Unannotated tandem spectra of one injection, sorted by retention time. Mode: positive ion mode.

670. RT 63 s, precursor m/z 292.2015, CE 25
Abundant (> 33 %): [292.1995]
Low abundance (≤ 8 %): [209.1281, 275.1998, 230.2379, 218.1282, 274.1883, 162.0500, 274.2189, 257.1885, 229.2340, 164.0285, 228.2310, 126.0545, 247.2046, 116.0523, 98.9187, 96.9216, 177.1259]

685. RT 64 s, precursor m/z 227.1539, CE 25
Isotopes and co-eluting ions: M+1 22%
Abundant (> 33 %): [184.0991]
Less abundant (8–33 %): [185.1081]
Low abundance (≤ 8 %): [212.1259, 90.9770]

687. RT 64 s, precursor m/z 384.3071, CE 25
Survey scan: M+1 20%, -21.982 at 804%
Abundant (> 33 %): [384.3073]

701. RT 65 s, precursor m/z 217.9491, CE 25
Abundant (> 33 %): [200.2005, 106.0864, 88.0761, 156.0735]
Less abundant (8–33 %): [174.0831, 85.0286]

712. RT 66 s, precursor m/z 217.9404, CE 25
Abundant (> 33 %): [200.2008, 106.0862, 88.0760, 156.0730, 153.9364]
Less abundant (8–33 %): [201.1117, 174.0840]

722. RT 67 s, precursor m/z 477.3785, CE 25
Abundant (> 33 %): [102.1279]

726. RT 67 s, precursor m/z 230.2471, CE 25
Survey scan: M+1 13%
Abundant (> 33 %): [230.2473]
Low abundance (≤ 8 %): [212.2368]

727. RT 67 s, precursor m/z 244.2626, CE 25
Abundant (> 33 %): [244.2629]
Low abundance (≤ 8 %): [226.2160]

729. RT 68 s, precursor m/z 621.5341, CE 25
Abundant (> 33 %): [621.5334]
Low abundance (≤ 8 %): [184.0729]

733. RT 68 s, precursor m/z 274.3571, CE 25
Abundant (> 33 %): [256.2632, 106.0865, 88.0761]

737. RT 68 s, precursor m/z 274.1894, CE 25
Abundant (> 33 %): [256.2630, 106.0863, 88.0760]

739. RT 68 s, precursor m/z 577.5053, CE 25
Abundant (> 33 %): [577.5077]

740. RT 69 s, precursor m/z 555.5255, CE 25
Abundant (> 33 %): [282.2592, 555.5259]
Less abundant (8–33 %): [256.2628]
Low abundance (≤ 8 %): [281.2634]

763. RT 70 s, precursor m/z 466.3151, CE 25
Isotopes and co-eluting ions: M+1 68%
Abundant (> 33 %): [127.1116]
Less abundant (8–33 %): [129.1273]
Low abundance (≤ 8 %): [111.1169, 184.0732, 109.1012, 104.1070]

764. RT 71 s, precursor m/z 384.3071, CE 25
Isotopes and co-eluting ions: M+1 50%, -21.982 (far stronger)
Abundant (> 33 %): [384.3071]

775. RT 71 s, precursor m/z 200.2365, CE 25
Abundant (> 33 %): [200.2367]
Low abundance (≤ 8 %): [85.1015]

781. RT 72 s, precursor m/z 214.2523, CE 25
Abundant (> 33 %): [214.2523]
Low abundance (≤ 8 %): [198.0975, 95.0859]

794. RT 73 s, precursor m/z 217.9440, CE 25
Abundant (> 33 %): [200.2001, 156.0736, 174.0847, 153.9367, 106.0862, 201.1114, 88.0759, 135.9260, 159.0647, 80.9484, 201.0751]
Less abundant (8–33 %): [155.0696, 139.1227]

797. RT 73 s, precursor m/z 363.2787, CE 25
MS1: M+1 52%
Abundant (> 33 %): [363.2791]
Low abundance (≤ 8 %): [186.1274, 301.2925, 257.2665, 90.9769, 158.9638, 294.8773, 96.9220, 164.9204, 91.0545]

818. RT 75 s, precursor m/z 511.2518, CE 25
Abundant (> 33 %): [511.2522]
Less abundant (8–33 %): [359.1443, 419.2223]
Low abundance (≤ 8 %): [225.1386, 317.0973, 226.1451, 201.0601, 451.1938, 80.9481, 90.9768, 226.0547, 284.1205, 237.1386, 344.1225, 195.0914, 88.1123, 319.1135, 360.1531]

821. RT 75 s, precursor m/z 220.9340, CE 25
Abundant (> 33 %): [90.9770]
Less abundant (8–33 %): [165.0543]
Low abundance (≤ 8 %): [179.1060, 161.0958, 161.1321, 95.0856, 81.0704, 203.1072, 175.1119, 109.1015]

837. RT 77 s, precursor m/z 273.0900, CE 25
Abundant (> 33 %): [255.2505, 273.0893]
Low abundance (≤ 8 %): [90.9770]

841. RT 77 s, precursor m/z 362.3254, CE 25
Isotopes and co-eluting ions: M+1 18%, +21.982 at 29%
Abundant (> 33 %): [362.3254]
Less abundant (8–33 %): [300.2891]
Low abundance (≤ 8 %): [256.2628, 294.8770, 90.9768, 226.0442, 96.9221, 164.0291, 164.9202, 158.9637, 344.3147, 327.2523]

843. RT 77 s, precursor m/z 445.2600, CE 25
Abundant (> 33 %): [445.2549]
Less abundant (8–33 %): [317.1353]
Low abundance (≤ 8 %): [169.1195, 189.0156, 333.1301, 301.1405, 185.1147, 171.0053]

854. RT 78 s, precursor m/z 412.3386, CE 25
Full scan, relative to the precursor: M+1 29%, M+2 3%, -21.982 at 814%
Abundant (> 33 %): [412.3385]
Low abundance (≤ 8 %): [371.1621]

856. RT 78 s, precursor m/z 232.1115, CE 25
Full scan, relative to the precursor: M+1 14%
Abundant (> 33 %): [232.1115]
Low abundance (≤ 8 %): [190.1257, 173.0804, 96.9221]

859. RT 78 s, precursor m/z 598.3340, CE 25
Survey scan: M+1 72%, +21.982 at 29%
Abundant (> 33 %): [184.0729]
Less abundant (8–33 %): [222.0885]
Low abundance (≤ 8 %): [340.1149, 282.1096, 268.0940, 86.0967, 440.2027, 327.1077, 359.0965, 104.1069]

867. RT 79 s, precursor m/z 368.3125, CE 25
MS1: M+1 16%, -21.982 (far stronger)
Abundant (> 33 %): [368.3127]
Low abundance (≤ 8 %): [333.2795]

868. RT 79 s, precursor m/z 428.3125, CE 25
Abundant (> 33 %): [428.3123]
Low abundance (≤ 8 %): [90.9766, 184.0724, 220.9335, 359.0249, 80.9478, 172.1152, 232.1143, 216.0893, 116.0526, 82.9451, 162.0481, 96.9215, 85.9141, 136.1178]

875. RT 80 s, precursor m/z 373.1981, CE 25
Abundant (> 33 %): [85.0288, 373.1990]
Less abundant (8–33 %): [314.2398, 86.0321]
Low abundance (≤ 8 %): [212.2089, 313.2361, 245.0779, 144.1016, 211.2056, 256.2624, 90.9773, 230.0946]

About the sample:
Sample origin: Homo sapiens
Acquired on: ABI Sciex 6600 TripleTOF
Genotype: wild type
Material: Cultured cells
Strain: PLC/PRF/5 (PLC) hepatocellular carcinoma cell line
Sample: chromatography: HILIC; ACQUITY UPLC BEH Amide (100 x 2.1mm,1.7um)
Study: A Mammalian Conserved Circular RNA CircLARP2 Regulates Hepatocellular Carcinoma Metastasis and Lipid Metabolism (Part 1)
